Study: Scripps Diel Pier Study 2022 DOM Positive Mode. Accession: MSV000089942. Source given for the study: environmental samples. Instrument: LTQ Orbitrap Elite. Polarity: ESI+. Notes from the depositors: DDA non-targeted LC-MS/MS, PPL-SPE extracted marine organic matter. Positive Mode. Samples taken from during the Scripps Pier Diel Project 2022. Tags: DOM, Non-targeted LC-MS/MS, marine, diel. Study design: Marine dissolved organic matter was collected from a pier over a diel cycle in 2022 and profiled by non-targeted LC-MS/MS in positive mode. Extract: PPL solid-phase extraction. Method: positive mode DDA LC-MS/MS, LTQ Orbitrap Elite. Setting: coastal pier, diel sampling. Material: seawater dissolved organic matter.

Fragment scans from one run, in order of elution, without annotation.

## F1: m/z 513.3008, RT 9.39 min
513.3079|27, 433.2703|5, 313.2731|100, 213.0519|10, 201.0344|4, 184.0729|13, 139.0152|23

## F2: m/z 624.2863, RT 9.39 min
624.2866|54, 606.2762|13, 588.2653|6, 544.3704|4, 526.3110|100, 525.3162|17, 508.3009|20, 490.2898|6

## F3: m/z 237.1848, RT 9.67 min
237.1845|100, 237.1492|1, 237.1286|6, 237.0703|32

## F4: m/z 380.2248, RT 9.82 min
380.2281|94, 300.1950|48, 289.1795|37, 257.1530|35, 247.1686|90, 229.1581|90, 215.1426|100, 187.1479|40, 173.0958|36, 75.0259|86

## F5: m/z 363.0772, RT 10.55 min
363.0774|100, 348.0543|1

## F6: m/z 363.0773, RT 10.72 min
363.0769|100, 348.0529|1

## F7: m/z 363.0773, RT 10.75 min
363.0765|100, 348.0530|1

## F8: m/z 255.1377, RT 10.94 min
255.1373|100, 183.0181|1

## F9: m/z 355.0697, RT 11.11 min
304.9991|10, 303.0194|44, 286.9879|39, 285.0087|63, 268.9775|28, 114.0729|25, 109.0678|6, 91.0568|100, 73.0468|6

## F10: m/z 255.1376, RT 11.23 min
255.2116|1, 255.1764|2, 255.1369|100, 255.1159|11, 255.0831|6, 255.0221|42, 254.9998|1

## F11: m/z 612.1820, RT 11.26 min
375.0770|26, 357.0667|100, 356.0692|37, 355.0685|59, 301.0582|33, 299.0605|39, 241.0910|27, 239.0941|56, 167.0548|28, 91.0568|44

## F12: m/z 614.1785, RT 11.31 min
375.0764|25, 359.0651|63, 358.0670|45, 357.0667|100, 356.0688|22, 301.0583|47, 241.0913|46, 239.0942|41, 167.0547|29, 91.0568|47

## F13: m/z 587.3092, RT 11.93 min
570.2222|9, 531.2453|100, 475.1827|83, 419.1227|12, 414.2463|8, 409.9211|8, 286.1451|9, 154.1724|9, 135.0440|9, 108.0665|8

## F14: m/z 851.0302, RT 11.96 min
851.0280|57, 531.9824|24, 529.9834|26, 528.9857|6, 508.9680|75, 507.9704|9, 506.9679|100, 505.9670|14, 490.9662|6, 488.9603|8

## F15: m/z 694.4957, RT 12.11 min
677.6013|4, 676.6000|14, 675.6069|9, 663.4518|9, 607.3881|47, 551.3266|100, 495.2642|93, 439.2035|8, 55.0288|4

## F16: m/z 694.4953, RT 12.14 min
681.2587|4, 676.6019|28, 675.6077|10, 663.4617|10, 607.3890|30, 551.3260|100, 497.9185|7, 495.2644|74, 440.3233|6, 439.2088|5

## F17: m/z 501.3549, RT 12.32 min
501.3529|100, 401.0039|2, 385.1767|15, 260.9687|2, 246.9461|2, 223.0910|2, 213.1334|2, 147.9604|2, 142.9369|3, 117.9600|2

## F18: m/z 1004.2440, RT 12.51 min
1004.2392|100, 872.8168|5, 781.6495|5, 473.4671|5, 355.0062|5, 274.9919|5, 263.9264|5, 171.8939|4, 122.1616|5, 117.8371|5

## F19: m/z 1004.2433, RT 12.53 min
1004.2431|100, 791.1583|9, 715.4556|14, 713.7170|8, 662.0021|12, 469.6865|11, 392.0127|8, 348.8600|10, 305.1484|11, 204.0865|9

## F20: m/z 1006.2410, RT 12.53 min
1006.2397|100, 854.5244|4, 716.5312|4, 617.9047|4, 332.0944|4, 287.8446|4, 217.0805|4, 174.7863|4, 151.0897|4, 136.8243|4

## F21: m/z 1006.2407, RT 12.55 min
1006.2384|100, 863.1294|3, 743.4048|5, 664.5046|3, 650.8371|3, 650.7324|4, 377.1815|3, 244.8529|3, 238.0811|3, 86.8914|4

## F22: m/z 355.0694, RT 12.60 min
355.0692|80, 304.9982|10, 303.0191|47, 286.9879|42, 285.0086|61, 268.9773|33, 114.0728|36, 109.0672|6, 91.0568|100, 73.0464|5

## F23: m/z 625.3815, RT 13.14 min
569.3170|10, 513.2551|100, 457.1927|37, 401.1294|5, 57.0285|5

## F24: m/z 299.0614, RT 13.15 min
289.1119|5, 282.2784|100, 269.0888|5, 234.0191|5, 144.0002|6, 128.8496|6, 100.1237|5, 94.0170|5, 79.9443|5, 63.9289|5

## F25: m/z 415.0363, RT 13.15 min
415.0303|25, 367.9932|11, 362.9869|14, 344.9751|100, 326.9653|5, 119.0848|20, 114.0729|19, 109.0674|4, 91.0568|48

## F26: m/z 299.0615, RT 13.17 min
282.2778|100, 185.8212|5, 184.0216|4, 162.9975|7, 144.0968|4, 117.8767|4, 103.1079|5, 87.0906|4

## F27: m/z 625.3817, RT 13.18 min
569.3178|12, 513.2542|100, 457.1924|37, 401.1291|5, 57.0280|4

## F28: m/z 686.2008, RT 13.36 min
361.0250|100, 360.0282|47, 359.0275|83, 357.0674|27, 355.0692|22, 299.0613|25, 239.0945|47, 225.0424|24, 167.0549|34, 91.0569|37

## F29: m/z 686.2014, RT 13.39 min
361.0251|100, 360.0278|52, 359.0271|87, 357.0670|28, 355.0687|23, 299.0608|23, 239.0942|45, 225.0424|22, 167.0549|37, 91.0568|40

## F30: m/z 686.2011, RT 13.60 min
361.0248|100, 360.0273|50, 359.0271|81, 357.0663|29, 355.0683|21, 299.0603|23, 239.0941|48, 225.0419|22, 167.0550|37, 91.0568|41

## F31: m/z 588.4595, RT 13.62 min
588.4620|100, 520.2636|2, 348.2498|21, 110.8629|1

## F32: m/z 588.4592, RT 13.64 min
588.4611|100, 539.4048|3, 520.2678|8, 390.8116|3, 364.3755|3, 348.2498|27, 229.2578|3, 215.1986|3, 163.8927|3, 93.0836|3

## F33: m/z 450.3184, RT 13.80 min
450.3177|100, 404.3139|7, 360.3227|100, 358.3070|17, 50.0349|4

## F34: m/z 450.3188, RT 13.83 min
450.3178|92, 404.3150|9, 360.3227|100, 358.3060|16, 50.0352|5

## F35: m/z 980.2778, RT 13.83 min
415.0378|13, 359.0273|96, 355.0696|39, 344.9775|18, 299.0606|100, 285.0103|12, 239.0939|72, 225.0422|33, 167.0547|57, 91.0571|19

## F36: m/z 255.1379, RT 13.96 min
255.1397|100, 249.9359|70, 249.9098|7, 244.9568|7, 231.9247|8, 226.8929|11, 225.8852|7, 221.9412|30, 218.8679|7, 193.9460|7

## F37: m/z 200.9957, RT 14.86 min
195.9663|44, 177.9791|90, 177.9562|43, 177.0690|100, 173.9851|31, 173.0953|69, 159.9676|60, 149.9843|69, 145.1014|34, 136.9526|69

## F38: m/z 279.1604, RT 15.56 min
279.1597|100, 233.1515|35, 233.1161|67, 233.0787|43, 219.1008|51, 215.1058|45, 205.0846|46, 191.0687|35, 177.0530|40, 167.0328|42

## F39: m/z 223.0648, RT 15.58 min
223.0616|100, 205.1221|25, 205.0847|20, 195.1172|19, 195.0796|15, 177.1271|24, 177.0909|27, 165.0900|14, 163.0749|25, 149.0955|15

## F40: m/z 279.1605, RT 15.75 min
279.1618|69, 261.1143|47, 233.1166|100, 233.0818|49, 219.1026|52, 205.1231|35, 191.0722|42, 167.0334|48, 161.0963|40, 149.0228|86

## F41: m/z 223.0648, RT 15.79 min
223.0610|100, 205.1226|17, 205.0857|15, 195.1172|12, 195.1017|9, 177.0903|14, 163.1120|13, 163.0746|14, 149.0961|10, 149.0591|10
